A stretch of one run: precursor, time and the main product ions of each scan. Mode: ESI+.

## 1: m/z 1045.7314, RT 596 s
195.036	100
1045.736	96
116.968	5
899.703	4
851.694	4
823.664	3
900.702	3
873.706	3
986.803	2

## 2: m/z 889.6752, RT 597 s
602.519	100
576.504	68
578.519	57
601.511	48
889.666	45
575.500	35
577.517	33
604.534	30
872.738	24
603.532	15

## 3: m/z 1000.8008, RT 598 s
625.464	100
1000.792	36
285.172	7
551.430	4
341.203	3
483.387	2
806.559	2

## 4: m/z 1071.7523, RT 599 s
1071.745	100
195.035	96
1011.674	7
116.968	6
888.810	6
950.718	4
849.686	4
877.715	2

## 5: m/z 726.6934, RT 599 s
691.655	100
425.397	18
341.302	16
726.694	16
709.675	3

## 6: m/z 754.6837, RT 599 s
754.686	100
481.425	40
509.455	39
495.442	34
537.487	21
523.468	10
467.409	10
453.386	10
565.512	9
523.490	3

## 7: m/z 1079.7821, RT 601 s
885.666	100
253.089	82
195.036	14
885.744	11
1079.769	8
849.700	7
59.064	5
875.687	3
882.774	2
850.682	2

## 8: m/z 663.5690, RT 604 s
369.349	100
663.566	69
495.266	22
607.393	18
295.223	9
551.312	7
259.254	6
551.338	6
646.506	5
161.137	5

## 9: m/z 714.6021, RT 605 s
369.350	100
714.596	42
367.336	15
385.348	11
147.117	3
215.180	3
261.258	3
175.149	2
287.273	2
201.166	2

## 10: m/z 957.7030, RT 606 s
875.703	100
957.705	40
763.595	3

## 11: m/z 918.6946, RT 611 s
918.693	100
603.523	14
605.539	13
602.520	10
604.536	10
901.766	6
601.512	4
88.078	3
852.696	2
619.522	2

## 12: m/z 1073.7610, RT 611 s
195.036	100
1073.762	90
116.969	6
879.733	3
890.815	2

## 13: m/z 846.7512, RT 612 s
549.483	100
573.482	79
575.497	78
601.513	78
547.467	76
846.746	56
829.722	43
603.528	13
263.237	11
811.713	9

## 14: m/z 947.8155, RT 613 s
626.518	100
602.518	99
930.757	65
601.515	59
625.513	52
648.504	35
650.521	31
600.507	26
599.498	17
647.500	16

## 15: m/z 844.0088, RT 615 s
544.540	100
599.496	93
547.472	72
509.439	44
545.447	41
785.574	41
549.474	39
546.564	36
509.467	35
250.251	34

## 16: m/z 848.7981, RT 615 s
551.492	100
575.493	96
550.489	95
549.479	83
574.488	69
577.507	69
603.523	60
576.504	58
548.472	56
602.520	45

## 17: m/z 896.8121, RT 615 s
575.500	100
623.500	44
879.737	38
577.516	36
599.500	34
549.485	19
597.484	19
313.273	10
601.515	9
287.236	9

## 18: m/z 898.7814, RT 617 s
601.513	100
599.497	91
881.751	86
898.776	75
603.528	37
863.743	14
575.500	12
625.515	9
263.237	9
339.289	7

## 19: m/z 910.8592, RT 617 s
892.840	100
589.515	72
893.751	55
611.500	40
601.515	36
613.515	33
563.500	31
651.530	26
625.515	26
599.498	21

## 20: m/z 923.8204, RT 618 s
576.505	100
602.521	97
906.757	96
578.521	70
575.501	64
626.520	57
650.521	55
624.504	55
601.517	54
577.516	42

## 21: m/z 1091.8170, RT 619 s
237.082	100
1091.807	17
195.035	14
184.075	2
116.968	2

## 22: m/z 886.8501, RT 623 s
589.515	100
587.500	65
601.515	61
599.500	52
869.753	38
591.530	13
613.515	8
868.842	6
563.499	6
575.499	6

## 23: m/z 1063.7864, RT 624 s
1063.780	100
195.035	71
869.705	11
869.684	9
879.739	8
827.710	6
827.684	5
853.722	5
116.969	5
853.735	4

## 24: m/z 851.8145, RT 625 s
577.508	100
578.512	93
551.493	75
552.497	66
576.504	48
550.489	39
579.520	34
553.508	33
580.526	27
554.510	26

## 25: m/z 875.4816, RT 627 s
601.515	100
575.499	97
577.514	92
602.518	89
576.503	80
578.517	76
858.758	33
604.534	20
603.533	14
263.237	7

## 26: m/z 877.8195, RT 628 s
578.514	100
577.508	93
603.523	88
604.526	79
579.522	75
580.525	57
576.504	48
602.519	44
860.763	24
575.500	12

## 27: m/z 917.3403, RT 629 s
612.882	100
917.339	82
613.889	77
611.877	20
614.894	12
610.891	3
914.386	3

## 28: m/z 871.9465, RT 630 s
572.578	100
574.589	54
854.835	41
576.499	29
575.491	28
598.600	23
574.490	20
250.253	17
573.475	15
252.267	13

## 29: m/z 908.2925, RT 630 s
908.280	100
601.514	42
603.529	41
627.536	25
599.503	21
577.515	20
605.832	17
606.847	15
608.861	15
575.505	14

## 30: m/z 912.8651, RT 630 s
894.860	100
591.533	40
609.864	26
608.860	24
610.870	21
895.772	19
613.517	18
611.878	15
614.623	15
625.514	13

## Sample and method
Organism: Homo sapiens
Method: positive mode QTOF
Clinical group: bipolar disorder (type I)
Material: fasted plasma
Project: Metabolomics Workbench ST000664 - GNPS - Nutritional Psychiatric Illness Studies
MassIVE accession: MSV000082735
